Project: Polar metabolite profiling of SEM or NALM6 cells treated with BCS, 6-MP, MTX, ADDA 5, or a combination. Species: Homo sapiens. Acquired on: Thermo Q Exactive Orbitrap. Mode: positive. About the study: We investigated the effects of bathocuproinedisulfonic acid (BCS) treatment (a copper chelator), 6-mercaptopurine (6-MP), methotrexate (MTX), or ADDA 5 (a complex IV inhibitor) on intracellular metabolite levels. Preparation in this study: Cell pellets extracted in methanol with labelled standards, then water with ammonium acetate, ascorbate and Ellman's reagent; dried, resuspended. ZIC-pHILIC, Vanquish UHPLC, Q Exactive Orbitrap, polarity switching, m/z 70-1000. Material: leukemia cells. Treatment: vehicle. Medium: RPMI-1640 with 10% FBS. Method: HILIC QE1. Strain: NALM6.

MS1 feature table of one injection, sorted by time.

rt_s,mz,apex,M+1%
883,343.147,5.5e4,-
883,117.138,5.3e4,-
883,132.102,5.2e4,-
883,431.384,4.6e4,-
883,152.082,4.5e4,-
883,157.061,4.4e4,-
883,123.091,4.2e4,-
883,132.065,4.0e4,-
883,374.362,4.0e4,-
883,166.086,4.0e4,-
883,234.917,3.8e4,-
883,97.039,3.6e4,-
883,241.154,3.2e4,-
883,208.169,3.1e4,-
883,244.154,3.1e4,-
883,186.112,3.1e4,-
885,828.254,4.1e4,-
887,194.045,4.6e4,-
887,237.169,3.9e4,-
888,125.107,5.1e4,-
888,130.159,4.5e4,-
888,176.082,4.1e4,-
888,205.060,4.0e4,-
888,182.009,3.6e4,-
888,124.076,3.5e4,-
888,97.076,3.2e4,-
888,140.070,3.1e4,-
890,124.050,8.7e4,-
892,709.934,4.8e4,-
893,414.027,2.0e5,-
893,734.982,9.1e4,-
895,409.072,6.3e5,13
895,114.066,1.5e5,-
895,436.009,1.0e5,-
895,133.079,6.1e4,-
895,186.039,5.2e4,-
895,158.986,3.7e4,-
896,124.093,1.2e5,-
898,125.084,3.7e5,-
898,99.055,3.6e4,-
898,158.081,3.5e4,-
900,206.044,3.0e4,-
901,268.103,3.4e4,-
903,180.029,3.4e4,-
903,273.253,3.3e4,-
903,137.059,3.3e4,-
903,284.196,3.0e4,-
903,183.040,3.0e4,-
906,434.956,1.3e5,-
906,456.231,6.5e4,-
906,424.966,6.0e4,-
908,478.920,9.6e4,-
908,507.260,4.7e4,-
908,462.361,3.9e4,-
908,330.336,3.7e4,-
908,163.075,3.5e4,-
908,846.922,3.4e4,-
909,450.930,8.2e4,-
909,230.175,3.1e4,-
911,270.148,1.1e5,-
911,472.912,8.2e4,-
911,170.045,3.9e4,-
911,144.102,3.8e4,-
911,136.075,3.6e4,-
911,315.970,3.2e4,-
911,352.168,3.1e4,-
913,456.938,4.8e5,17
913,430.000,3.4e5,16
913,412.389,7.1e4,-
913,868.905,6.1e4,-
914,449.337,1.4e5,-
914,368.165,7.1e4,-
914,439.224,5.6e4,-
914,202.118,4.7e4,-
914,221.076,4.4e4,-
914,100.075,4.3e4,-
914,244.154,4.0e4,-
914,118.090,3.6e4,-
914,314.196,3.5e4,-
914,172.169,3.1e4,-
914,130.159,3.1e4,-
916,97.076,3.9e4,-
919,117.113,7.1e4,-
921,295.211,3.1e4,-
924,127.061,4.4e4,-
924,164.034,3.1e4,-
926,116.045,1.1e5,-
926,286.248,7.2e4,-
926,169.061,4.9e4,-
926,180.109,4.1e4,-
926,110.071,3.7e4,-
926,118.090,3.6e4,-
926,134.056,3.4e4,-
926,208.045,3.4e4,-
927,428.384,1.0e5,-
927,503.230,7.8e4,-
927,230.027,6.5e4,-
927,165.029,4.8e4,-
927,181.090,4.7e4,-
927,178.071,4.5e4,-
